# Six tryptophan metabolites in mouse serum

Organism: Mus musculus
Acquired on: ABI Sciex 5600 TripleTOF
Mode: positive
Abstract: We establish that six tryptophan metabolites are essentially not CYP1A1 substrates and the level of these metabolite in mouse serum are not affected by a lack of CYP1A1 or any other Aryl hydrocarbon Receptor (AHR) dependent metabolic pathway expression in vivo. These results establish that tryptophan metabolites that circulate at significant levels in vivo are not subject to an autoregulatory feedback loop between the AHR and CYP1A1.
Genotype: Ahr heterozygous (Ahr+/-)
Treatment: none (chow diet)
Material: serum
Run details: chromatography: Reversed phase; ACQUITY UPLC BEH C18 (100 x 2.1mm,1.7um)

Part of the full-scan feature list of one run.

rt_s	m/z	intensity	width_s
1119	818.649	1.8e2	21
1122	822.636	5.3e2	26
1122	502.326	5.3e2	44
1122	452.391	4.6e2	31
1122	640.495	4.1e2	16
1122	755.574	3.8e2	18
1122	878.558	3.7e2	39
1122	815.547	3.2e2	34
1122	643.523	3.1e2	36
1122	441.207	2.7e2	52
1122	767.652	2.7e2	10
1122	801.667	2.5e2	23
1122	90.506	2.4e2	39
1124	786.621	5.9e2	16
1124	732.542	4.8e2	36
1124	429.317	1.9e2	21
1129	664.452	6.2e2	18
1129	814.542	5.3e2	10
1129	796.523	2.9e2	18
1129	873.557	2.4e2	34
1129	905.476	2.3e2	31
1129	78.998	1.6e2	54
1132	840.639	4.1e2	21
1132	55.008	1.6e2	36
1134	746.591	3.0e2	16
1134	185.114	1.4e2	31
1134	437.241	1.3e2	31
1137	198.126	4.8e2	13
1137	719.565	2.4e2	13
1137	469.186	1.8e2	31
1137	399.246	1.4e2	31
1137	877.550	1.4e2	21
1140	429.371	9.6e2	54
1140	729.587	7.6e2	96
1140	366.138	7.5e2	13
1140	814.533	7.1e2	16
1140	752.516	6.3e2	18
1140	600.396	5.8e2	13
1140	820.548	4.8e2	31
1140	430.375	4.6e2	31
1140	673.522	4.6e2	28
1140	754.529	4.3e2	26
1140	506.358	4.3e2	54
1140	790.675	4.1e2	39
1140	870.546	3.6e2	31
1140	551.501	3.2e2	16
1140	849.566	3.0e2	21
1140	409.751	3.0e2	16
1140	435.306	2.8e2	60
1140	583.325	2.8e2	23
1140	837.666	2.8e2	23
1140	860.610	2.7e2	49
1140	503.333	2.7e2	16
1140	926.708	2.3e2	23
1140	797.512	2.1e2	13
1140	836.546	2.1e2	31
1140	868.531	2.0e2	23
1140	487.361	1.9e2	13
1140	816.528	1.8e2	23
1140	341.302	1.8e2	34
1140	544.342	1.5e2	23
1142	385.335	4.7e2	47
1142	419.746	4.1e2	52
1142	413.785	3.6e2	34
1142	895.590	3.3e2	28
1142	269.247	3.1e2	16
1142	618.515	2.5e2	26
1142	894.591	2.1e2	13
1142	330.128	2.1e2	23
1142	401.340	1.7e2	26
1142	764.628	1.4e2	16
1142	236.164	1.4e2	16
1145	410.760	8.9e2	21
1145	704.482	8.3e2	16
1145	822.595	6.7e2	10
1145	356.291	2.7e2	31
1145	665.266	2.3e2	16
1145	397.755	2.0e2	28
1147	399.341	2.9e2	44
1147	426.316	2.2e2	36
1147	411.764	1.8e2	18
1150	643.283	8.5e2	31
1150	469.362	3.4e2	28
1153	621.300	7.7e2	44
1153	407.846	2.9e2	54
1153	417.239	2.6e2	10
1153	239.088	1.9e2	54
1153	173.078	1.5e2	39
1153	184.056	1.3e2	28
1155	623.310	2.7e2	21
1155	194.117	1.7e2	10
1155	374.932	1.6e2	18
1160	309.202	1.9e2	34
1160	367.152	1.7e2	10
1160	137.963	1.3e2	23
1160	90.506	1.3e2	28
1160	184.985	1.2e2	21
1163	312.804	1.7e2	16
1163	225.910	1.3e2	21
1168	189.864	9.5e1	21
1168	135.926	7.0e1	18
1171	212.880	8.4e2	10
1171	370.833	5.4e2	18
1171	213.886	4.1e2	26
1171	253.906	4.0e2	18
1171	290.857	2.6e2	18
1171	353.831	2.5e2	10
1171	100.956	1.6e2	41
1171	368.836	1.1e2	18
1171	102.012	9.8e1	18
1171	341.092	9.7e1	18
1176	479.707	1.8e2	23
1176	245.855	1.3e2	21
1176	360.803	1.2e2	18
1176	132.965	1.1e2	13
1176	279.092	1.1e2	21
1176	134.079	9.0e1	26
1176	121.966	7.5e1	16
1178	55.007	1.6e2	21
1178	125.964	9.7e1	16
1181	137.986	1.1e2	26
1181	210.938	8.6e1	18
1184	246.368	9.9e1	13
1184	252.829	8.0e1	16
1189	274.856	8.9e1	21
